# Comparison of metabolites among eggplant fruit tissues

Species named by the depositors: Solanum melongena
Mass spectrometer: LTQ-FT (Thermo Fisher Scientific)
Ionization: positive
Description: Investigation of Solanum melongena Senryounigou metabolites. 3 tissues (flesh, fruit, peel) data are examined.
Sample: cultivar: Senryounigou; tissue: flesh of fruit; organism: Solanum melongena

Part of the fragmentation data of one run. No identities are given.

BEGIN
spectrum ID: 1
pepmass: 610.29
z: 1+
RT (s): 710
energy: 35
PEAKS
592.36[0.03] 591.29[0.02] 578.34[0.08]
577.35[0.25] 450.30[0.05] 449.27[0.29]
448.25[0.97] 437.31[0.03] 436.17[0.13]
434.29[0.03] 413.34[0.02] 399.39[0.02]
398.28[0.21] 397.28[1.00] 395.30[0.03]
369.33[0.04] 368.35[0.12] 366.31[0.05]
365.22[0.13] 348.28[0.02] 337.31[0.02]
236.22[0.09] 224.27[0.02] 196.20[0.02]
195.08[0.16] 174.26[0.03]
END

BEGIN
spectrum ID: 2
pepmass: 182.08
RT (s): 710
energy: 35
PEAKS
166.10[0.09] 165.08[1.00] 137.16[0.02]
136.11[0.26]
END

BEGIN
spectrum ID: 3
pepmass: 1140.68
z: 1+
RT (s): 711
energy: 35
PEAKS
1124.84[0.04] 1123.69[0.08] 1122.74[0.16]
1121.70[0.34] 1112.59[0.02] 1084.81[0.04]
1083.67[0.17] 1082.70[0.48] 1081.69[1.00]
1053.66[0.04] 1011.56[0.03] 1010.75[0.07]
914.44[0.02]
END

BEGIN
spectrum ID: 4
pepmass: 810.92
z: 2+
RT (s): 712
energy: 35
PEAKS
1223.80[0.03] 1222.69[0.06] 1221.69[0.08]
1166.72[0.05] 1165.67[0.10] 1164.58[0.23]
1136.66[0.02] 1066.71[0.03] 1065.56[0.11]
995.60[0.02] 994.54[0.04] 793.72[0.10]
792.82[0.05] 789.10[0.05] 788.16[0.19]
779.94[0.03] 737.61[0.21] 736.62[1.00]
728.77[0.03] 727.70[0.06] 723.66[0.03]
722.65[0.20] 713.64[0.03] 681.47[0.06]
680.58[0.40] 679.83[0.45] 667.14[0.06]
666.12[0.29] 657.94[0.03] 538.40[0.02]
421.23[0.02] 308.20[0.02]
END

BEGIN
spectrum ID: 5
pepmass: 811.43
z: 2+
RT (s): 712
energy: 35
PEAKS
1222.68[0.04] 1221.56[0.09] 1166.55[0.03]
1165.59[0.11] 1164.59[0.16] 1066.60[0.04]
1065.54[0.07] 995.60[0.03] 994.51[0.06]
793.69[0.08] 792.86[0.03] 789.01[0.04]
788.10[0.19] 737.56[0.20] 736.64[1.00]
728.49[0.03] 727.67[0.06] 723.06[0.10]
722.42[0.08] 682.17[0.02] 681.09[0.11]
680.10[0.64] 671.26[0.03] 666.61[0.10]
665.90[0.08] 439.22[0.02] 308.50[0.03]
END

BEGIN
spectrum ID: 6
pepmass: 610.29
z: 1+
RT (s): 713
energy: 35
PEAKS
592.36[0.03] 578.30[0.07] 577.34[0.23]
560.45[0.03] 450.27[0.03] 449.31[0.23]
448.29[1.00] 437.09[0.02] 436.23[0.12]
434.22[0.03] 413.39[0.02] 399.39[0.04]
398.30[0.27] 397.21[0.94] 395.29[0.03]
368.19[0.13] 366.24[0.03] 365.23[0.16]
348.29[0.03] 336.36[0.03] 254.20[0.03]
236.18[0.08] 224.12[0.04] 196.24[0.02]
195.06[0.17] 174.14[0.03]
END

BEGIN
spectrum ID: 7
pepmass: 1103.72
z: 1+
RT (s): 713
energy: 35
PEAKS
1085.76[0.04] 1084.67[0.12] 1083.68[0.25]
1045.64[0.06] 1044.59[0.26] 1043.41[0.32]
894.61[0.03] 893.48[0.07] 892.43[0.16]
891.39[0.05] 875.55[0.03] 859.30[0.06]
835.45[0.03] 834.31[0.06] 746.42[0.03]
745.47[0.04] 667.39[0.04] 666.38[0.44]
665.32[1.00] 648.40[0.05] 647.37[0.18]
637.37[0.03] 633.45[0.05] 632.38[0.05]
608.25[0.04] 607.24[0.15] 598.13[0.03]
536.34[0.03] 518.21[0.03] 514.34[0.07]
505.35[0.02] 504.39[0.04] 487.32[0.04]
486.33[0.15] 485.50[0.12] 339.23[0.07]
END

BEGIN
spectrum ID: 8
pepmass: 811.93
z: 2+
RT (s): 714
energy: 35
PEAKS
1358.73[0.03] 1223.62[0.03] 1222.57[0.10]
1221.60[0.13] 1167.59[0.03] 1166.50[0.06]
1165.55[0.21] 1164.58[0.28] 1067.63[0.03]
1066.61[0.07] 1065.52[0.10] 995.66[0.05]
994.42[0.08] 794.44[0.03] 793.60[0.08]
792.89[0.05] 789.76[0.03] 788.77[0.14]
788.00[0.23] 738.10[0.09] 737.14[1.00]
736.38[0.89] 728.14[0.09] 727.49[0.06]
723.60[0.09] 722.69[0.25] 714.30[0.03]
681.57[0.07] 680.55[0.56] 679.83[0.51]
666.93[0.05] 666.03[0.19] 538.38[0.04]
456.25[0.03] 421.42[0.03] 308.33[0.05]
END

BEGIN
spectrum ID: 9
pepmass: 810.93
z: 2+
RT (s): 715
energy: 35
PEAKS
1359.60[0.02] 1223.64[0.05] 1222.65[0.10]
1221.62[0.16] 1166.61[0.05] 1165.61[0.18]
1164.54[0.30] 1066.69[0.07] 1065.53[0.14]
995.57[0.04] 994.61[0.07] 794.66[0.03]
793.72[0.11] 792.86[0.06] 789.51[0.03]
788.63[0.17] 787.83[0.07] 738.01[0.07]
737.10[0.92] 736.38[1.00] 728.47[0.03]
727.74[0.07] 723.53[0.06] 722.69[0.28]
714.30[0.02] 681.54[0.05] 680.58[0.46]
679.81[0.54] 672.46[0.02] 667.01[0.05]
666.13[0.36] 611.31[0.02] 555.39[0.03]
538.36[0.04] 421.29[0.02] 308.32[0.05]
END

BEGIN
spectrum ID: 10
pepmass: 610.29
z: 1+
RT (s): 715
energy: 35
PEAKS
593.35[0.03] 592.42[0.04] 591.54[0.03]
579.60[0.04] 578.40[0.09] 577.34[0.27]
450.26[0.05] 449.28[0.28] 448.31[0.94]
437.25[0.02] 436.31[0.12] 435.66[0.03]
434.38[0.03] 399.29[0.05] 398.30[0.22]
397.23[1.00] 395.27[0.02] 368.26[0.10]
366.26[0.05] 365.27[0.14] 236.27[0.06]
224.25[0.02] 196.15[0.02] 195.13[0.15]
174.15[0.03]
END

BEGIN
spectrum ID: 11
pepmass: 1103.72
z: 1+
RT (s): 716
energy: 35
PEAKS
1085.71[0.04] 1084.61[0.19] 1083.56[0.30]
1045.63[0.05] 1044.56[0.18] 1043.51[0.37]
989.55[0.03] 988.45[0.03] 971.99[0.02]
970.44[0.05] 893.53[0.06] 892.46[0.14]
891.47[0.05] 860.27[0.03] 859.22[0.03]
835.51[0.03] 834.31[0.08] 746.39[0.04]
745.52[0.04] 667.59[0.03] 666.48[0.51]
665.35[1.00] 648.52[0.07] 647.42[0.19]
632.41[0.06] 608.22[0.05] 607.33[0.13]
599.45[0.03] 536.68[0.03] 504.34[0.06]
487.40[0.04] 486.21[0.13] 485.38[0.16]
391.28[0.03] 372.40[0.02] 339.28[0.03]
END

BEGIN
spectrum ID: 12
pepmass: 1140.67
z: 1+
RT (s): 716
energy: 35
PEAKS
1123.59[0.09] 1122.61[0.27] 1121.66[0.36]
1094.92[0.02] 1084.77[0.05] 1083.66[0.18]
1082.65[0.46] 1081.64[1.00] 1054.71[0.02]
1013.77[0.02] 1011.44[0.03] 914.47[0.03]
781.58[0.02]
END

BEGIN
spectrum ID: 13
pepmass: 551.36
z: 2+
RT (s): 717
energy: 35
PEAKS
990.81[0.05] 989.49[0.15] 988.43[0.27]
922.61[0.05] 874.26[0.08] 860.47[0.06]
859.42[0.14] 780.41[0.12] 779.39[0.44]
778.37[1.00] 760.49[0.09] 721.21[0.15]
720.21[0.12] 691.12[0.05] 690.45[0.12]
666.45[0.07] 665.66[0.08] 632.11[0.19]
570.54[0.07] 541.97[0.12] 535.36[0.08]
519.96[0.07] 519.28[0.05] 508.25[0.06]
495.26[0.09] 461.79[0.08] 439.36[0.05]
419.43[0.07] 390.16[0.05] 380.70[0.06]
373.95[0.06] 357.39[0.06] 327.13[0.08]
325.27[0.17] 324.25[0.90] 228.28[0.06]
END

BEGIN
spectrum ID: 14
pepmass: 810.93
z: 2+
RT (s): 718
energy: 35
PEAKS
1359.64[0.02] 1223.73[0.02] 1222.69[0.06]
1221.65[0.11] 1166.67[0.04] 1165.64[0.10]
1164.59[0.20] 1066.64[0.04] 1065.57[0.09]
995.50[0.03] 994.56[0.06] 794.43[0.03]
793.62[0.09] 792.82[0.03] 789.15[0.05]
788.21[0.18] 738.27[0.04] 737.51[0.17]
736.67[1.00] 728.43[0.04] 727.58[0.06]
723.44[0.03] 722.59[0.12] 681.08[0.11]
680.09[0.60] 671.60[0.03] 666.60[0.11]
665.88[0.09] 456.22[0.03] 439.35[0.02]
308.36[0.03]
END

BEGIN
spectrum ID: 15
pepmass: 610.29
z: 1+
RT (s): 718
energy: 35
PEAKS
592.26[0.04] 591.55[0.03] 579.30[0.02]
578.36[0.09] 577.36[0.27] 450.35[0.06]
449.32[0.27] 448.28[0.99] 437.23[0.03]
436.25[0.15] 434.28[0.04] 399.28[0.03]
398.26[0.27] 397.28[1.00] 396.67[0.09]
395.42[0.03] 369.39[0.03] 368.20[0.14]
366.32[0.05] 365.21[0.15] 348.35[0.02]
337.38[0.02] 236.20[0.08] 224.38[0.03]
196.12[0.02] 195.14[0.20] 174.23[0.03]
END

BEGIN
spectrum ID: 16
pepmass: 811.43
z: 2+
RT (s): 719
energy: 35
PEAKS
1223.71[0.02] 1222.69[0.05] 1221.62[0.09]
1181.72[0.02] 1166.60[0.05] 1165.50[0.13]
1164.61[0.16] 1066.58[0.05] 1065.52[0.08]
994.62[0.06] 794.08[0.03] 793.23[0.08]
789.04[0.07] 787.99[0.11] 738.65[0.02]
737.65[0.19] 736.65[1.00] 728.68[0.03]
727.65[0.05] 723.64[0.04] 722.73[0.12]
681.11[0.09] 680.15[0.57] 671.20[0.02]
667.07[0.04] 666.08[0.13] 555.44[0.02]
308.20[0.03]
END

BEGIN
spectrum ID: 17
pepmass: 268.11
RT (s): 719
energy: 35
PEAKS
137.13[0.06] 136.04[1.00]
END

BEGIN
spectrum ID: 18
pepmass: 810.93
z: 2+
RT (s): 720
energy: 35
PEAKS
1358.44[0.02] 1223.69[0.03] 1222.67[0.08]
1221.64[0.11] 1166.61[0.08] 1165.54[0.18]
1164.53[0.30] 1136.56[0.03] 1067.60[0.03]
1066.64[0.08] 1065.49[0.16] 995.63[0.05]
994.51[0.05] 794.16[0.03] 793.27[0.17]
787.98[0.29] 737.17[1.00] 736.36[0.85]
728.52[0.03] 727.79[0.09] 723.43[0.05]
722.64[0.20] 681.66[0.09] 680.57[0.48]
679.85[0.63] 671.14[0.05] 666.94[0.06]
666.14[0.21] 555.37[0.03] 538.52[0.03]
456.27[0.04] 421.19[0.05] 308.41[0.04]
END

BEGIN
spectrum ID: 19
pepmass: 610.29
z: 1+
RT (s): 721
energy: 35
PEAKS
579.25[0.02] 578.30[0.11] 577.31[0.28]
450.25[0.04] 449.28[0.27] 448.32[1.00]
437.37[0.03] 436.40[0.10] 435.77[0.03]
399.39[0.04] 398.36[0.22] 397.22[0.98]
395.34[0.02] 369.39[0.03] 368.27[0.12]
366.30[0.05] 365.20[0.11] 336.27[0.02]
242.15[0.02] 236.20[0.07] 224.28[0.02]
196.13[0.02] 195.17[0.13] 174.22[0.04]
END

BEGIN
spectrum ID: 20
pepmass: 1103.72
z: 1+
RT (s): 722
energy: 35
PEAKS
1085.73[0.06] 1084.69[0.10] 1083.68[0.15]
1073.58[0.02] 1045.57[0.08] 1044.46[0.18]
1043.48[0.22] 971.57[0.02] 893.46[0.08]
892.59[0.09] 891.84[0.05] 875.07[0.02]
859.30[0.03] 834.33[0.03] 745.32[0.03]
667.54[0.06] 666.37[0.28] 665.30[1.00]
648.56[0.05] 647.34[0.22] 632.39[0.06]
608.32[0.06] 607.37[0.09] 536.26[0.07]
514.29[0.03] 505.47[0.03] 504.29[0.04]
486.38[0.07] 485.14[0.10] 391.34[0.03]
357.37[0.02] 339.34[0.07]
END

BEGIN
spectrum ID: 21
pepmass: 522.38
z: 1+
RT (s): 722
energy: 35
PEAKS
505.16[0.02] 391.07[1.00] 279.10[0.04]
260.54[0.05] 167.08[0.04] 149.03[0.07]
END

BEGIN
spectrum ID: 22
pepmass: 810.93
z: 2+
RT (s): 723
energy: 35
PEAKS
1222.54[0.05] 1221.56[0.05] 1166.65[0.03]
1165.59[0.11] 1164.62[0.20] 1066.50[0.05]
1065.48[0.08] 995.59[0.03] 994.59[0.04]
794.07[0.04] 793.23[0.07] 789.00[0.03]
788.08[0.14] 737.60[0.17] 736.63[1.00]
727.65[0.04] 723.12[0.09] 722.39[0.08]
681.22[0.13] 680.45[0.20] 679.84[0.32]
671.51[0.04] 666.70[0.12] 665.88[0.07]
456.31[0.04] 421.33[0.02] 308.23[0.03]
END

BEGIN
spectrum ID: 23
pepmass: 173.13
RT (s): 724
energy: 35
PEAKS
160.23[0.03] 159.25[0.02] 156.13[0.41]
155.10[1.00] 154.03[0.27] 151.57[0.06]
146.10[0.06] 145.22[0.21] 143.97[0.03]
142.10[0.03] 133.09[0.07] 132.08[0.49]
130.90[0.08] 128.14[0.12] 127.30[0.04]
126.29[0.13] 115.22[0.07] 114.36[0.06]
89.92[0.03] 89.04[0.07] 58.98[0.09]
END

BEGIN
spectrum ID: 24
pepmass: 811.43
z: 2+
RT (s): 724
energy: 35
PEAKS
1358.73[0.03] 1223.61[0.04] 1222.62[0.07]
1221.65[0.16] 1166.56[0.05] 1165.57[0.18]
1164.59[0.30] 1066.49[0.07] 1065.51[0.11]
995.69[0.03] 994.50[0.06] 794.50[0.04]
793.48[0.17] 789.28[0.05] 788.50[0.15]
787.82[0.15] 780.03[0.03] 738.11[0.11]
737.08[0.92] 736.38[1.00] 728.63[0.04]
727.67[0.08] 723.50[0.06] 722.65[0.23]
681.48[0.10] 680.60[0.58] 679.83[0.54]
671.45[0.04] 666.90[0.04] 666.13[0.21]
611.62[0.03] 555.43[0.03] 538.35[0.04]
439.36[0.03] 421.34[0.03] 308.25[0.05]
END

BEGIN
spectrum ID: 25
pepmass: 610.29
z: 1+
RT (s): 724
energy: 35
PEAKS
593.52[0.02] 592.37[0.04] 591.23[0.03]
579.34[0.02] 578.35[0.09] 577.35[0.30]
450.31[0.04] 449.33[0.25] 448.29[0.95]
437.36[0.03] 436.30[0.12] 434.25[0.03]
413.41[0.03] 404.22[0.02] 399.34[0.03]
398.30[0.27] 397.28[1.00] 396.25[0.05]
395.21[0.02] 369.34[0.04] 368.23[0.11]
366.36[0.04] 365.23[0.11] 348.34[0.02]
337.17[0.02] 336.20[0.03] 236.19[0.08]
224.31[0.02] 195.11[0.19] 174.14[0.04]
END

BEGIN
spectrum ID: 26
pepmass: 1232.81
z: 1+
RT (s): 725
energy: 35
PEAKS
1213.57[0.02] 1126.06[0.02] 1101.40[1.00]
1083.75[0.04] 1043.71[0.05] 665.29[0.09]
END

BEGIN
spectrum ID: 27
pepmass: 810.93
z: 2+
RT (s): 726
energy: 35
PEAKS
1359.87[0.02] 1358.72[0.03] 1222.68[0.11]
1221.63[0.16] 1166.61[0.04] 1165.56[0.18]
1164.56[0.28] 1067.61[0.02] 1066.58[0.09]
1065.47[0.12] 995.50[0.04] 994.43[0.08]
794.23[0.04] 793.03[0.11] 788.93[0.07]
788.23[0.20] 738.08[0.07] 737.11[0.85]
736.38[0.99] 728.66[0.03] 727.75[0.07]
723.53[0.06] 722.66[0.20] 713.68[0.04]
681.17[0.27] 680.12[1.00] 671.24[0.03]
667.00[0.03] 666.17[0.31] 626.36[0.02]
609.40[0.03] 538.32[0.03] 456.41[0.03]
439.27[0.04] 421.12[0.02] 308.31[0.06]
END

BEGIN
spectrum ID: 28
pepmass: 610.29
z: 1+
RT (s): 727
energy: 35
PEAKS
591.38[0.03] 578.35[0.13] 577.28[0.26]
450.23[0.03] 449.31[0.18] 448.26[1.00]
437.37[0.02] 436.23[0.11] 434.25[0.05]
404.17[0.03] 399.17[0.04] 398.26[0.26]
397.30[0.89] 396.64[0.06] 395.37[0.03]
380.36[0.03] 368.23[0.10] 366.39[0.04]
365.25[0.07] 348.39[0.02] 337.33[0.03]
336.33[0.03] 236.20[0.10] 224.27[0.02]
195.16[0.14] 191.97[0.03] 174.18[0.02]
END

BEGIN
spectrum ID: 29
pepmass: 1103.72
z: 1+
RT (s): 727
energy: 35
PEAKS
1085.68[0.03] 1084.70[0.22] 1083.69[0.23]
1045.92[0.03] 1045.24[0.04] 1044.42[0.16]
1043.39[0.44] 988.75[0.02] 970.55[0.04]
922.66[0.02] 893.53[0.10] 892.44[0.17]
891.48[0.05] 859.61[0.02] 747.71[0.02]
746.42[0.05] 745.43[0.03] 667.39[0.10]
666.38[0.27] 665.32[1.00] 649.41[0.02]
648.47[0.07] 647.38[0.24] 633.35[0.06]
632.31[0.06] 608.46[0.05] 607.39[0.11]
598.57[0.03] 536.31[0.04] 504.32[0.07]
486.46[0.13] 485.36[0.17] 391.23[0.03]
372.30[0.02] 339.23[0.08]
END

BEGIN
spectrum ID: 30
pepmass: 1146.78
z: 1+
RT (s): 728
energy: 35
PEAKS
1102.52[0.15] 1101.47[1.00] 1083.46[0.03]
665.41[0.06]
END

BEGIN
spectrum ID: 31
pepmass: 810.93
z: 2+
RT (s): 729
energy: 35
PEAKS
1223.35[0.02] 1222.57[0.05] 1221.59[0.07]
1166.67[0.04] 1165.67[0.11] 1164.64[0.21]
1066.71[0.06] 1065.62[0.09] 994.53[0.03]
795.00[0.02] 793.68[0.05] 792.97[0.07]
788.12[0.15] 737.59[0.21] 736.63[1.00]
728.79[0.03] 727.85[0.07] 723.52[0.05]
722.71[0.13] 681.69[0.03] 680.58[0.33]
679.86[0.31] 666.95[0.02] 666.08[0.18]
609.51[0.02] 538.39[0.03] 421.35[0.03]
308.16[0.03]
END

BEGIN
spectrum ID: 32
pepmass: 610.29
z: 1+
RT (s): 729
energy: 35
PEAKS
592.34[0.04] 579.25[0.03] 578.32[0.09]
577.34[0.24] 450.27[0.05] 449.29[0.25]
448.27[1.00] 437.35[0.04] 436.36[0.14]
434.25[0.04] 399.37[0.03] 398.35[0.26]
397.25[0.95] 395.28[0.02] 369.32[0.02]
368.29[0.09] 366.31[0.06] 365.31[0.15]
348.49[0.03] 336.36[0.03] 236.30[0.11]
224.21[0.03] 196.27[0.02] 195.17[0.17]
174.06[0.03]
END

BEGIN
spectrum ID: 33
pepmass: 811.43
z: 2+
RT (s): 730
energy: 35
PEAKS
1222.71[0.06] 1221.62[0.07] 1166.73[0.03]
1165.59[0.13] 1164.62[0.19] 1066.67[0.05]
1065.62[0.08] 995.58[0.02] 994.51[0.05]
793.68[0.06] 788.62[0.11] 787.90[0.09]
737.59[0.22] 736.66[1.00] 728.49[0.03]
727.70[0.07] 723.39[0.05] 722.57[0.12]
681.08[0.09] 680.11[0.57] 667.01[0.04]
666.09[0.15] 308.24[0.03]
END

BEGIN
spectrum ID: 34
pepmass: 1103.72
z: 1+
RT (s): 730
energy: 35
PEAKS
1085.63[0.07] 1084.71[0.09] 1083.65[0.19]
1045.66[0.06] 1044.61[0.22] 1043.40[0.32]
989.63[0.03] 988.49[0.02] 893.46[0.07]
892.57[0.10] 891.63[0.07] 836.43[0.02]
834.47[0.06] 746.48[0.04] 745.40[0.05]
668.39[0.02] 667.34[0.06] 666.33[0.55]
665.30[1.00] 649.60[0.05] 648.42[0.05]
647.32[0.27] 633.32[0.02] 632.41[0.05]
608.36[0.04] 607.41[0.14] 536.50[0.04]
514.27[0.06] 504.20[0.06] 487.42[0.04]
486.45[0.11] 485.42[0.12] 391.29[0.03]
372.49[0.02] 357.27[0.02] 339.23[0.07]
END

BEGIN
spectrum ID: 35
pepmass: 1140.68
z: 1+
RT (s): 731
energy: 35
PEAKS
1123.86[0.07] 1122.66[0.21] 1121.69[0.35]
1112.06[0.02] 1084.64[0.06] 1083.73[0.23]
1082.67[0.59] 1081.64[1.00] 1054.65[0.03]
1053.77[0.05] 1012.53[0.02] 1010.70[0.05]
983.02[0.03] 914.62[0.02] 880.54[0.02]
END

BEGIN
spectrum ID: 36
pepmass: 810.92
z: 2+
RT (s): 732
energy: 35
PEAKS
1222.57[0.04] 1221.60[0.13] 1166.62[0.04]
1165.73[0.08] 1164.62[0.18] 1067.62[0.03]
1066.53[0.06] 1065.63[0.09] 994.48[0.03]
793.93[0.03] 792.90[0.03] 789.12[0.04]
788.07[0.20] 737.59[0.19] 736.63[1.00]
728.51[0.04] 727.67[0.07] 723.09[0.08]
722.40[0.10] 681.12[0.11] 680.11[0.58]
671.41[0.02] 667.08[0.03] 666.12[0.15]
308.35[0.02]
END

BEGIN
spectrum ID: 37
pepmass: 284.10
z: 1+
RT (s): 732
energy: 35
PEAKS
153.07[0.03] 152.08[1.00]
END

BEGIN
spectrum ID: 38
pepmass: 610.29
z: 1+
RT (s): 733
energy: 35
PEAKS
593.38[0.02] 592.36[0.04] 591.37[0.02]
579.40[0.03] 578.32[0.07] 577.35[0.22]
450.30[0.04] 449.30[0.21] 448.27[1.00]
437.23[0.02] 436.17[0.13] 434.22[0.03]
413.47[0.02] 399.29[0.03] 398.33[0.26]
397.26[1.00] 395.37[0.03] 369.17[0.02]
368.09[0.15] 366.37[0.07] 365.19[0.14]
337.34[0.02] 336.28[0.02] 322.27[0.02]
236.18[0.09] 224.25[0.04] 196.14[0.02]
195.08[0.15] 174.25[0.03]
END

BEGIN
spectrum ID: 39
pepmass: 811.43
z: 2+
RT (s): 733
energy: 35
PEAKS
1223.75[0.02] 1222.67[0.04] 1221.58[0.08]
1166.62[0.04] 1165.61[0.10] 1164.63[0.16]
1066.64[0.02] 1065.57[0.10] 995.58[0.02]
994.58[0.03] 794.17[0.02] 793.18[0.08]
789.53[0.02] 788.61[0.10] 787.96[0.08]
737.64[0.14] 736.67[1.00] 728.64[0.03]
727.68[0.05] 723.55[0.03] 722.72[0.13]
681.45[0.02] 680.54[0.28] 679.88[0.27]
666.96[0.03] 666.15[0.13] 439.26[0.02]
308.25[0.03]
END

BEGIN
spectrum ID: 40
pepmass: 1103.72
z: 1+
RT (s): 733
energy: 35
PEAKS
1085.63[0.02] 1084.63[0.13] 1083.63[0.25]
1045.61[0.10] 1044.55[0.19] 1043.45[0.35]
893.49[0.06] 892.46[0.15] 891.38[0.03]
874.41[0.03] 860.47[0.05] 859.38[0.06]
834.34[0.04] 746.55[0.04] 667.39[0.08]
666.27[0.36] 665.33[1.00] 649.42[0.03]
648.47[0.08] 647.43[0.19] 633.42[0.04]
632.31[0.04] 619.55[0.04] 608.46[0.06]
607.46[0.12] 598.60[0.03] 537.25[0.04]
536.33[0.04] 504.32[0.06] 488.21[0.02]
486.35[0.09] 485.33[0.13] 392.50[0.03]
391.34[0.06] 372.38[0.03] 339.41[0.03]
END
